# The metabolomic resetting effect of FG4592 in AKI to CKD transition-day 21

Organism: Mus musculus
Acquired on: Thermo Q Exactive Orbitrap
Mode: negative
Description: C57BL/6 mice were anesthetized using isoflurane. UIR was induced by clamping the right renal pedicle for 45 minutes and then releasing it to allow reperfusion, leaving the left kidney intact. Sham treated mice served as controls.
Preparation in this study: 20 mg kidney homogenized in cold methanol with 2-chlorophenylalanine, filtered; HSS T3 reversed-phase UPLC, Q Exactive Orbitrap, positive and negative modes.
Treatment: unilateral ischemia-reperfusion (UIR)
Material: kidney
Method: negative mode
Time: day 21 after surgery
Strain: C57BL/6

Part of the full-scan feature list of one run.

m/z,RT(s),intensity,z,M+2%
338.090,684,5.0e4,-,-
142.923,685,1.9e5,-,-
436.202,685,3.4e4,-,-
94.028,685,2.7e4,-,-
244.138,686,1.4e5,-,-
323.223,686,1.3e5,1,-
449.151,686,7.1e4,-,-
189.076,686,3.1e4,-,-
343.995,686,2.9e4,-,-
320.079,687,8.9e4,-,-
303.089,687,4.0e4,-,-
523.154,687,3.6e4,-,-
295.192,687,2.6e4,-,-
397.260,687,3.6e4,-,-
150.049,687,3.0e4,-,-
189.030,687,2.9e4,-,-
157.013,687,2.9e4,-,-
581.241,687,2.8e4,-,-
172.039,687,2.7e4,-,-
131.034,688,2.5e5,-,-
447.136,688,1.1e5,-,-
486.207,688,5.0e4,-,-
438.217,688,3.6e4,-,-
311.187,688,2.8e4,-,-
145.069,688,2.7e4,-,-
124.014,689,6.3e4,-,-
364.217,689,3.6e4,-,-
188.056,689,3.1e4,-,-
139.039,689,2.9e4,-,-
201.124,689,2.7e4,-,-
416.230,689,1.5e5,1,-
248.080,689,4.2e4,-,-
377.086,689,3.9e4,-,-
194.901,689,3.1e4,-,-
384.176,689,2.9e4,-,-
166.025,689,2.8e4,-,-
282.099,690,9.9e4,-,-
389.211,690,6.5e4,-,-
125.898,690,5.1e4,-,-
398.230,690,3.1e4,-,-
475.036,690,2.7e4,-,-
353.234,690,4.9e5,1,-
124.039,690,3.5e5,-,-
371.173,690,2.4e5,1,-
142.923,690,2.1e5,-,-
238.072,690,5.0e4,-,-
88.002,690,5.0e4,-,-
424.238,690,4.6e4,-,-
210.931,690,3.7e4,-,-
150.000,690,3.6e4,-,-
467.142,690,2.7e4,-,-
425.175,691,4.3e4,-,-
283.103,691,3.8e4,-,-
127.896,691,3.6e4,-,-
239.067,691,3.2e4,-,-
241.119,691,3.0e4,-,-
309.208,691,2.9e4,-,-
397.227,692,9.7e4,-,-
352.979,692,6.9e4,-,-
452.194,692,5.0e4,-,-
183.076,692,3.2e4,-,-
435.204,692,6.3e4,-,-
154.013,692,2.7e4,-,-
116.034,693,2.5e5,-,-
581.326,693,5.1e4,-,-
705.298,693,2.9e4,-,-
137.023,693,3.3e5,-,-
165.055,693,2.1e5,1,-
125.899,693,5.8e4,-,-
185.010,693,5.4e4,-,-
249.150,693,3.6e4,-,-
166.015,693,3.6e4,-,-
597.239,693,2.8e4,-,-
134.046,694,6.5e5,-,-
122.023,694,4.6e5,-,-
385.224,694,1.6e5,1,-
344.154,694,9.3e4,-,-
379.250,694,4.5e4,-,-
227.066,694,4.2e4,-,-
166.993,694,3.2e4,-,-
157.013,694,2.6e4,-,-
184.097,694,2.7e4,-,-
142.923,695,2.1e5,-,-
453.159,695,3.0e4,-,-
218.949,695,3.0e4,-,-
164.045,695,2.7e4,-,-
446.183,695,1.3e5,-,-
123.019,695,4.8e4,-,-
315.197,695,3.3e4,-,-
174.886,695,3.2e4,-,-
136.998,696,4.5e5,-,-
320.079,696,1.1e5,-,-
201.905,696,7.6e4,-,-
303.089,696,4.0e4,-,-
293.060,696,3.2e4,-,-
127.002,696,3.0e4,-,-
315.894,696,2.8e4,-,-
109.028,697,4.4e4,-,-
136.014,697,3.5e4,-,-
247.134,697,2.7e4,-,-
123.055,697,2.9e4,-,-
132.011,697,2.7e4,-,-
129.037,698,1.8e5,1,-
436.170,698,3.9e4,-,-
164.063,698,3.0e4,-,-
481.191,698,2.0e5,1,-
251.165,698,3.9e4,-,-
189.030,698,2.7e4,-,-
119.898,698,2.6e4,-,-
333.208,699,1.6e5,1,-
329.234,699,1.2e5,-,-
498.181,699,4.4e4,-,-
278.982,699,3.3e4,-,-
199.133,699,2.8e4,-,-
113.987,699,2.8e4,-,-
247.101,699,2.5e5,-,-
435.167,699,1.2e5,-,-
203.110,699,4.9e4,-,-
132.055,699,3.3e4,-,-
425.138,699,2.8e4,-,-
87.007,700,3.7e5,-,-
117.018,700,3.2e5,-,-
126.038,700,2.8e4,-,-
396.203,700,2.7e4,-,-
277.145,701,3.4e5,1,-
150.000,701,4.9e4,-,-
149.988,701,3.6e4,-,-
169.833,702,2.8e5,-,-
196.902,702,1.2e5,-,-
337.089,702,6.9e4,-,-
283.192,702,5.3e4,-,-
213.879,702,4.5e4,-,-
533.006,702,3.0e4,-,-
516.087,702,2.6e4,-,-
195.905,702,4.9e5,1,-
643.264,702,4.2e5,2,-
272.884,702,2.4e5,-,-
167.836,702,2.2e5,-,-
216.853,702,1.8e5,-,-
192.911,702,1.7e5,-,-
171.830,702,1.3e5,-,-
473.039,702,9.8e4,1,53
275.150,702,8.8e4,-,-
325.018,702,7.3e4,-,-
351.218,702,6.9e4,-,-
389.211,702,6.5e4,-,-
517.082,702,5.3e4,-,-
638.249,702,4.9e4,2,-
377.234,702,4.7e4,-,-
424.238,702,3.6e4,-,-
325.202,702,3.4e4,-,-
403.177,702,3.1e4,-,-
99.044,702,3.0e4,-,-
198.076,702,2.7e4,-,-
367.244,702,2.7e4,-,-
501.058,702,2.7e4,-,-
115.919,703,5.8e5,-,-
235.101,703,3.0e5,-,-
142.923,703,2.3e5,-,-
173.828,703,3.7e4,-,-
396.061,703,3.2e4,-,-
152.001,703,3.2e4,-,-
177.030,703,3.1e4,-,-
187.050,703,3.0e4,-,-
575.053,703,2.7e4,-,-
324.022,703,2.6e4,-,-
131.034,704,2.5e5,-,-
415.837,704,2.4e5,-,-
417.834,704,2.1e5,-,-
413.840,704,1.4e5,-,-
419.831,704,8.9e4,-,-
390.815,704,8.2e4,-,-
388.818,704,7.4e4,-,-
125.899,704,6.0e4,-,-
392.812,704,4.6e4,-,-
377.086,704,2.8e4,-,-
267.161,704,2.8e4,-,-
208.054,704,2.7e4,-,-
470.778,704,5.6e4,-,-
115.013,704,5.6e4,-,-
472.775,704,5.2e4,-,-
351.103,704,3.2e4,-,-
223.046,704,3.1e4,-,-
132.011,704,2.9e4,-,-
124.050,704,2.9e4,-,-
136.998,705,4.8e5,-,-
149.999,705,3.7e4,-,-
136.014,705,3.2e4,-,-
184.097,705,3.0e4,-,-
114.055,705,4.1e5,1,-
152.885,705,1.2e5,-,-
411.243,705,4.9e4,-,-
213.087,705,3.7e4,-,-
115.919,706,6.4e5,-,-
293.176,706,1.7e5,-,-
191.055,706,7.6e4,-,-
149.987,706,4.5e4,-,-
100.039,706,3.1e4,-,-
182.081,706,2.8e4,-,-
130.050,706,2.8e5,-,-
